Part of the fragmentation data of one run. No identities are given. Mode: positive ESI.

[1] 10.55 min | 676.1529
mz	abundance
87.050	0.31
99.087	0.39
108.092	0.29
115.081	0.35
117.097	1.00
157.127	0.53
175.137	0.81
233.178	0.44
331.212	0.31
361.223	0.51
380.249	0.42
389.255	0.74
395.256	0.52
409.269	0.51
419.265	0.76
424.276	0.62
438.291	0.52
447.295	0.98
453.296	0.65
467.311	0.40
477.305	0.66
482.317	0.57
505.336	0.87
511.337	0.36
535.347	0.64
540.361	0.32
563.377	0.70
593.386	0.59
621.417	0.85
651.431	0.69
673.122	0.30
673.459	0.34

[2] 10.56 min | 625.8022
mz	abundance
117.097	0.43
157.108	0.17
157.127	0.15
175.138	0.34
186.129	0.21
233.179	0.21
313.203	0.22
331.213	0.25
342.221	0.14
351.229	0.22
371.244	0.21
380.249	0.39
380.749	0.19
389.254	0.68
390.257	0.15
409.270	0.50
409.771	0.23
429.283	0.16
438.291	0.46
438.791	0.27
447.295	1.00
448.297	0.21
467.312	0.41
467.816	0.24
496.331	0.32
496.834	0.17
503.322	0.12
505.336	0.75
506.339	0.22
525.353	0.22
525.856	0.12
554.374	0.16
563.377	0.78
564.380	0.23
621.419	0.77
622.422	0.26

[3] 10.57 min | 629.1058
mz	abundance
99.087	0.02
117.097	0.05
157.109	0.02
157.128	0.02
175.138	0.04
186.129	0.03
233.180	0.02
313.201	0.03
331.214	0.03
342.224	0.02
351.228	0.03
371.245	0.03
380.250	0.05
380.751	0.02
389.254	0.09
390.256	0.02
409.270	0.06
409.772	0.03
429.284	0.02
438.290	0.06
438.794	0.03
447.295	0.11
448.298	0.03
467.312	0.06
467.812	0.03
496.333	0.04
496.834	0.03
505.337	0.09
506.339	0.03
525.351	0.03
554.374	0.02
563.378	0.08
564.382	0.03
621.419	0.10
622.423	0.03
629.097	1.00

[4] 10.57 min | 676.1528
mz	abundance
99.086	0.33
115.082	0.30
117.097	1.00
157.127	0.46
175.138	0.74
186.129	0.31
233.179	0.51
313.202	0.34
361.224	0.52
371.243	0.30
380.249	0.42
389.252	0.71
395.254	0.43
409.272	0.44
419.265	0.61
424.276	0.58
438.292	0.38
447.296	0.96
453.296	0.49
467.312	0.33
477.305	0.69
482.318	0.44
505.337	0.76
511.338	0.30
535.346	0.59
540.358	0.28
563.378	0.74
593.389	0.61
621.419	0.79
651.428	0.74
652.431	0.32

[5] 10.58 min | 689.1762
mz	abundance
87.050	0.31
99.086	0.36
115.081	0.35
117.097	1.00
157.110	0.33
157.127	0.46
175.138	0.75
186.129	0.33
233.179	0.51
347.208	0.33
380.249	0.38
388.247	0.45
389.254	0.81
405.249	0.61
409.270	0.47
417.267	0.59
438.291	0.42
446.288	0.56
447.296	0.95
463.291	0.47
467.312	0.46
475.310	0.53
496.332	0.37
504.331	0.45
505.335	0.72
521.331	0.40
533.351	0.34
562.372	0.28
563.379	0.61
579.371	0.43
621.419	0.71
637.414	0.46
679.461	0.72
686.794	0.67
687.127	0.67
687.462	0.53

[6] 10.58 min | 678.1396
mz	abundance
99.086	0.04
117.097	0.09
157.110	0.03
157.127	0.04
175.138	0.06
186.129	0.04
313.203	0.04
361.222	0.05
366.235	0.05
380.250	0.04
389.254	0.09
395.256	0.05
409.270	0.06
419.264	0.07
424.276	0.08
424.778	0.03
438.292	0.06
447.296	0.11
453.297	0.07
453.798	0.04
467.312	0.06
477.305	0.06
482.318	0.07
482.818	0.04
496.333	0.04
505.336	0.08
511.339	0.06
535.348	0.04
540.360	0.05
563.377	0.07
593.389	0.06
621.420	0.07
651.429	0.07
678.129	1.00

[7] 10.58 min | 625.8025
mz	abundance
115.081	0.16
117.097	0.44
157.109	0.16
157.127	0.13
175.138	0.36
186.129	0.16
233.180	0.20
313.203	0.28
331.212	0.25
351.229	0.21
371.243	0.20
380.251	0.44
380.752	0.21
389.253	0.76
390.257	0.14
409.271	0.51
409.772	0.19
429.282	0.14
438.291	0.54
438.793	0.24
447.295	1.00
448.300	0.22
467.312	0.50
467.814	0.21
487.326	0.13
496.332	0.34
496.835	0.19
505.337	0.81
506.342	0.19
525.353	0.25
554.375	0.16
563.377	0.70
564.382	0.24
603.412	0.13
621.420	0.82
622.422	0.26

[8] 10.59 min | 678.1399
mz	abundance
99.086	0.04
117.096	0.07
157.127	0.03
175.137	0.05
331.213	0.03
361.223	0.05
366.233	0.04
380.250	0.04
389.255	0.08
395.254	0.06
409.269	0.06
419.264	0.07
424.276	0.08
424.778	0.03
438.291	0.06
438.790	0.03
447.295	0.10
453.297	0.10
453.798	0.04
467.312	0.06
477.306	0.07
482.317	0.07
482.819	0.03
496.332	0.05
505.337	0.09
511.339	0.06
535.348	0.05
540.360	0.05
563.379	0.08
593.390	0.05
621.420	0.08
651.432	0.07
678.130	1.00

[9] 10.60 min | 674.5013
mz	abundance
99.087	0.38
115.081	0.30
117.097	0.85
157.127	0.40
175.138	0.73
186.129	0.33
233.179	0.42
331.215	0.30
361.223	0.46
366.235	0.31
380.250	0.42
389.254	0.72
395.254	0.49
409.270	0.43
419.264	0.80
424.277	0.68
438.291	0.52
447.296	1.00
453.297	0.66
453.800	0.29
467.312	0.48
477.306	0.58
482.319	0.47
496.333	0.36
505.335	0.84
511.339	0.47
535.347	0.48
540.359	0.31
563.378	0.77
593.388	0.54
621.419	0.77
651.430	0.77
665.448	0.33

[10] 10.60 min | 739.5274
mz	abundance
87.050	0.31
99.086	0.58
115.081	0.48
117.097	1.00
133.092	0.52
157.127	0.71
175.138	0.94
233.179	0.52
389.256	0.41
405.249	0.40
409.267	0.31
419.264	0.41
424.276	0.36
446.289	0.36
447.293	0.36
453.295	0.32
463.289	0.37
475.310	0.30
477.311	0.37
504.329	0.29
505.335	0.43
521.331	0.30
549.364	0.28
563.379	0.30
593.383	0.30
621.420	0.47
651.431	0.38
665.446	0.33
679.462	0.30
695.455	0.30
709.474	0.41
735.829	0.47
736.163	0.76
736.492	0.61
736.831	0.38
737.500	0.46

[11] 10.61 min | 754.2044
mz	abundance
87.050	0.30
99.086	0.56
115.081	0.35
117.097	1.00
133.092	0.30
157.128	0.49
173.104	0.25
175.138	0.85
177.120	0.23
186.129	0.26
233.179	0.45
305.162	0.24
363.202	0.25
367.224	0.22
389.254	0.42
409.272	0.31
421.243	0.25
425.267	0.25
447.297	0.56
454.287	0.23
483.304	0.23
490.317	0.23
505.338	0.30
512.327	0.25
537.320	0.23
541.347	0.29
563.378	0.30
621.420	0.43
653.409	0.33
667.427	0.22
679.462	0.36
711.453	0.32
737.505	0.37
750.500	0.48
750.835	0.39
751.172	0.32

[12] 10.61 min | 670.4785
mz	abundance
87.050	0.28
99.087	0.44
108.092	0.23
115.081	0.41
117.096	1.00
157.127	0.45
175.138	0.75
186.128	0.19
233.179	0.41
313.202	0.21
331.212	0.18
361.223	0.35
366.236	0.16
380.250	0.17
389.255	0.45
395.256	0.22
409.271	0.21
419.265	0.46
424.277	0.36
438.292	0.31
447.294	0.69
453.298	0.24
467.312	0.16
477.307	0.44
482.316	0.26
491.324	0.18
496.334	0.17
505.338	0.57
511.340	0.21
535.344	0.45
549.364	0.20
563.379	0.44
593.388	0.48
621.420	0.44
651.430	0.38
665.448	0.16

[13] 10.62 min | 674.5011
mz	abundance
99.086	0.45
115.081	0.37
117.096	0.99
157.128	0.50
175.138	0.69
233.179	0.47
313.202	0.34
331.213	0.32
361.223	0.47
366.234	0.36
371.243	0.35
380.250	0.43
389.253	0.85
395.255	0.60
409.271	0.51
419.264	0.76
424.275	0.68
424.777	0.31
433.280	0.31
438.290	0.57
447.296	1.00
453.298	0.76
453.797	0.34
467.310	0.52
477.306	0.72
482.317	0.60
491.320	0.38
496.334	0.35
505.336	0.82
511.337	0.45
535.349	0.62
540.359	0.33
563.378	0.77
593.389	0.68
621.419	0.83
651.431	0.78

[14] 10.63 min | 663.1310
mz	abundance
87.050	0.32
115.081	0.37
117.097	0.81
175.138	0.69
186.130	0.33
233.179	0.38
313.201	0.33
331.212	0.34
351.228	0.32
373.243	0.43
375.239	0.54
380.251	0.45
389.255	0.72
402.262	0.52
409.271	0.56
431.285	0.66
433.279	0.74
438.292	0.62
447.296	1.00
460.306	0.50
467.311	0.47
489.324	0.53
491.323	0.49
496.334	0.34
505.338	0.77
549.362	0.47
563.378	0.73
607.403	0.60
621.421	0.75

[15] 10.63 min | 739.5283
mz	abundance
87.050	0.28
99.086	0.50
115.081	0.42
117.097	1.00
133.092	0.31
151.090	0.27
157.126	0.46
175.138	0.94
186.130	0.31
233.179	0.43
388.245	0.23
389.255	0.39
431.279	0.24
432.273	0.35
433.280	0.27
438.289	0.26
447.294	0.47
461.293	0.31
490.313	0.33
491.321	0.33
505.337	0.50
519.334	0.23
548.354	0.27
549.362	0.24
563.377	0.40
609.387	0.27
621.420	0.40
665.453	0.25
667.426	0.36
679.462	0.51
723.486	0.28
725.467	0.31
735.829	0.40
736.160	0.64
736.498	0.56
737.497	0.46

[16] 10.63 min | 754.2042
mz	abundance
87.051	0.28
99.087	0.43
115.081	0.40
117.097	1.00
157.127	0.50
173.102	0.25
175.137	0.59
186.130	0.41
233.179	0.49
363.202	0.29
389.253	0.38
396.244	0.23
409.270	0.35
421.243	0.30
425.264	0.36
438.290	0.31
447.294	0.56
454.287	0.27
467.311	0.26
479.284	0.23
483.308	0.33
505.338	0.56
537.327	0.27
541.349	0.31
563.377	0.47
570.365	0.26
621.421	0.55
628.412	0.24
653.411	0.31
679.464	0.64
711.450	0.34
737.504	0.60
738.509	0.25
750.499	0.38
750.836	0.36
751.174	0.30

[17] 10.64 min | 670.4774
mz	abundance
87.049	0.36
99.086	0.31
108.091	0.30
115.081	0.34
117.097	1.00
157.127	0.41
175.138	0.59
233.179	0.33
361.226	0.27
380.253	0.21
389.255	0.61
395.254	0.21
419.263	0.51
424.275	0.28
433.283	0.24
438.291	0.25
447.295	0.72
448.297	0.18
453.299	0.25
467.314	0.18
477.305	0.48
482.318	0.24
491.320	0.22
505.337	0.57
511.337	0.19
535.347	0.46
549.363	0.19
563.380	0.55
593.386	0.42
607.405	0.22
621.422	0.45
648.110	0.20
648.442	0.21
651.429	0.50
665.446	0.21
668.451	0.20

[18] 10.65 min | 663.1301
mz	abundance
99.087	0.03
115.081	0.02
117.097	0.05
157.128	0.02
175.138	0.04
186.128	0.02
313.204	0.03
371.244	0.02
373.241	0.03
375.239	0.04
380.248	0.04
389.255	0.06
402.262	0.04
409.270	0.04
431.283	0.05
433.280	0.06
438.292	0.04
438.793	0.02
447.296	0.07
460.304	0.04
467.313	0.04
489.323	0.04
489.829	0.03
491.322	0.05
496.335	0.03
505.338	0.06
518.346	0.03
547.365	0.02
549.363	0.04
563.379	0.05
607.405	0.05
621.421	0.06
663.121	1.00

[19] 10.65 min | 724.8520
mz	abundance
99.086	0.42
115.081	0.49
117.097	1.00
133.092	0.41
157.129	0.46
175.138	0.74
233.180	0.38
389.253	0.47
391.234	0.32
395.257	0.28
410.262	0.29
419.265	0.34
424.277	0.30
438.292	0.29
439.283	0.27
447.295	0.57
449.272	0.32
468.305	0.39
477.304	0.31
497.326	0.45
505.339	0.38
526.345	0.31
535.347	0.28
563.377	0.38
593.390	0.31
621.423	0.44
623.400	0.28
651.430	0.33
679.462	0.54
681.439	0.43
695.459	0.28
709.472	0.34
721.149	0.34
721.486	0.70
721.823	0.53
722.155	0.36

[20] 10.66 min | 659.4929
mz	abundance
99.086	0.28
117.097	0.73
157.127	0.30
175.138	0.54
233.179	0.33
313.203	0.26
373.243	0.27
375.239	0.47
380.249	0.40
389.255	0.68
402.263	0.44
409.270	0.41
431.283	0.53
431.786	0.25
433.281	0.62
438.291	0.48
438.793	0.25
447.296	1.00
460.303	0.48
460.806	0.30
467.313	0.39
489.325	0.42
489.828	0.23
491.322	0.56
505.337	0.69
518.344	0.33
525.354	0.24
547.367	0.26
549.364	0.54
563.379	0.55
607.404	0.60
621.420	0.67

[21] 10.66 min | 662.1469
mz	abundance
115.081	0.33
117.097	0.66
157.127	0.37
175.138	0.59
186.129	0.27
233.180	0.32
313.202	0.27
371.244	0.28
373.242	0.38
375.237	0.52
380.250	0.43
389.255	0.74
402.264	0.52
409.270	0.48
431.282	0.55
433.280	0.69
438.291	0.49
447.296	1.00
460.305	0.59
460.806	0.28
467.311	0.40
489.324	0.54
491.322	0.66
496.333	0.32
505.337	0.77
518.346	0.31
549.363	0.62
563.380	0.74
607.406	0.69
621.421	0.73

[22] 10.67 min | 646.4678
mz	abundance
115.081	0.26
117.097	0.58
157.128	0.31
175.138	0.52
186.129	0.33
233.178	0.30
313.203	0.28
331.211	0.27
351.232	0.37
371.245	0.31
380.249	0.40
380.751	0.21
389.256	0.75
409.273	0.50
409.773	0.20
429.289	0.19
438.291	0.55
438.793	0.31
447.296	1.00
448.301	0.25
467.313	0.44
467.814	0.23
496.330	0.33
496.834	0.24
505.337	0.85
506.342	0.30
525.354	0.34
554.372	0.18
563.378	0.75
564.381	0.19
621.419	0.97
622.423	0.28
643.441	0.77
643.772	0.82
644.107	0.41
644.439	0.23

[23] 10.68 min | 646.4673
mz	abundance
99.087	0.24
108.092	0.22
115.081	0.30
117.097	0.55
157.110	0.23
157.128	0.21
175.138	0.50
186.129	0.30
233.180	0.30
313.202	0.36
331.214	0.35
351.229	0.29
371.244	0.28
380.248	0.44
389.255	0.84
409.271	0.70
409.772	0.25
438.291	0.64
438.795	0.36
447.295	1.00
448.297	0.33
467.314	0.58
467.814	0.32
496.332	0.38
503.323	0.23
505.339	0.99
506.341	0.24
525.355	0.34
554.374	0.23
563.380	0.87
564.383	0.27
621.421	1.00
622.425	0.38
643.441	0.38
643.773	0.48
644.112	0.26

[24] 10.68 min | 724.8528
mz	abundance
87.050	0.27
99.087	0.42
115.081	0.39
117.097	1.00
157.128	0.54
175.138	0.68
186.128	0.27
233.179	0.48
389.253	0.56
391.235	0.37
409.271	0.32
410.262	0.30
431.282	0.25
433.279	0.24
438.292	0.34
439.281	0.43
446.288	0.24
447.296	0.54
449.275	0.34
467.311	0.30
468.303	0.39
497.327	0.40
505.338	0.54
507.314	0.30
526.345	0.30
555.362	0.26
563.378	0.43
565.357	0.31
621.420	0.44
623.402	0.34
679.462	0.57
681.443	0.37
695.460	0.24
721.154	0.27
721.488	0.47
721.821	0.40

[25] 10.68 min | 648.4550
mz	abundance
99.087	0.17
115.081	0.21
117.097	0.41
157.110	0.18
157.126	0.19
175.138	0.35
186.130	0.25
233.178	0.25
313.204	0.32
331.213	0.29
342.223	0.15
351.228	0.29
371.243	0.28
380.251	0.51
380.751	0.20
389.255	0.72
390.257	0.17
409.271	0.59
409.772	0.29
429.285	0.20
438.292	0.59
438.793	0.32
447.296	1.00
448.299	0.29
467.313	0.51
467.816	0.29
496.333	0.43
496.835	0.23
505.338	0.76
506.341	0.24
525.355	0.38
554.373	0.19
563.380	0.72
564.382	0.26
621.420	0.78
622.422	0.28

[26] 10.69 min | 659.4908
mz	abundance
115.081	0.35
117.097	0.96
157.127	0.38
175.138	0.65
186.129	0.37
233.180	0.41
313.202	0.35
371.246	0.34
373.240	0.41
375.239	0.63
380.251	0.46
389.255	0.92
402.262	0.66
409.270	0.63
431.283	0.69
431.784	0.33
433.280	0.90
438.292	0.60
447.297	1.00
448.303	0.34
460.304	0.59
460.806	0.38
467.312	0.52
489.325	0.77
489.827	0.33
491.323	0.77
496.332	0.41
505.338	0.90
518.347	0.50
549.363	0.60
563.379	0.78
607.405	0.78
621.419	0.82

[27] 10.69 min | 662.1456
mz	abundance
99.087	0.31
115.081	0.33
117.096	0.84
157.127	0.36
175.138	0.61
233.180	0.34
313.202	0.37
373.241	0.47
375.238	0.64
380.251	0.46
389.254	0.73
402.263	0.55
409.269	0.59
431.285	0.69
431.787	0.30
433.281	0.87
438.291	0.60
447.296	1.00
460.305	0.63
460.805	0.32
467.315	0.44
489.323	0.55
491.321	0.79
496.334	0.46
505.339	0.88
518.346	0.36
547.367	0.37
549.363	0.67
563.380	0.77
607.405	0.76
621.421	0.85

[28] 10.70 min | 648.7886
mz	abundance
99.087	0.04
117.097	0.11
157.109	0.03
157.127	0.03
175.138	0.07
186.130	0.04
233.179	0.05
313.203	0.06
331.212	0.05
351.229	0.06
371.245	0.06
380.250	0.09
380.753	0.04
389.254	0.15
390.257	0.03
409.271	0.14
409.772	0.06
429.286	0.03
438.292	0.14
438.793	0.08
447.296	0.19
448.298	0.04
467.313	0.12
467.814	0.06
496.332	0.09
496.835	0.05
505.338	0.14
506.342	0.05
525.354	0.06
525.856	0.03
554.376	0.05
563.379	0.14
564.382	0.05
621.420	0.16
622.422	0.05
648.780	1.00

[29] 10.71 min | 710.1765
mz	abundance
99.086	0.33
115.081	0.30
117.097	1.00
157.128	0.50
175.138	0.69
186.130	0.34
233.180	0.51
380.249	0.29
388.248	0.32
389.254	0.62
405.249	0.53
409.270	0.38
417.268	0.35
438.293	0.41
446.288	0.55
447.293	0.72
453.297	0.29
460.305	0.33
463.289	0.45
467.315	0.36
475.311	0.41
491.324	0.30
504.334	0.38
505.336	0.64
521.333	0.42
535.347	0.29
563.377	0.65
579.371	0.32
621.420	0.59
637.414	0.52
663.121	0.31
679.463	0.53
695.456	0.45
706.809	0.39
707.150	0.43
707.481	0.38

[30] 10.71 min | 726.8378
mz	abundance
99.087	0.05
117.097	0.09
157.127	0.04
175.137	0.06
186.130	0.04
233.180	0.04
313.203	0.03
380.249	0.05
381.241	0.05
389.253	0.07
391.233	0.05
409.272	0.06
410.263	0.07
431.284	0.04
438.288	0.06
439.283	0.07
446.288	0.03
447.294	0.08
449.276	0.05
467.311	0.06
468.306	0.08
496.330	0.05
497.325	0.06
497.823	0.04
505.335	0.08
526.344	0.05
555.366	0.06
555.868	0.04
563.379	0.06
565.359	0.04
584.385	0.03
621.419	0.08
623.399	0.04
679.462	0.08
681.440	0.06
726.829	1.00

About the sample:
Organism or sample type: Mus musculus
Acquired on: impact
Preparation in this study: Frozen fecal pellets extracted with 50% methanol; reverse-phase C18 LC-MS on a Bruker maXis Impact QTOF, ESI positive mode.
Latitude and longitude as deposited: 32.84 N, 117.26 W
Infection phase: post
Treatment: Trypanosoma cruzi infection (CL+Luc)
Method: LC-MS C18 positive ESI, maXis Impact
Material: feces
Time: day 21 post-infection
Extract: 50% methanol
Health: Chagas disease (infected)
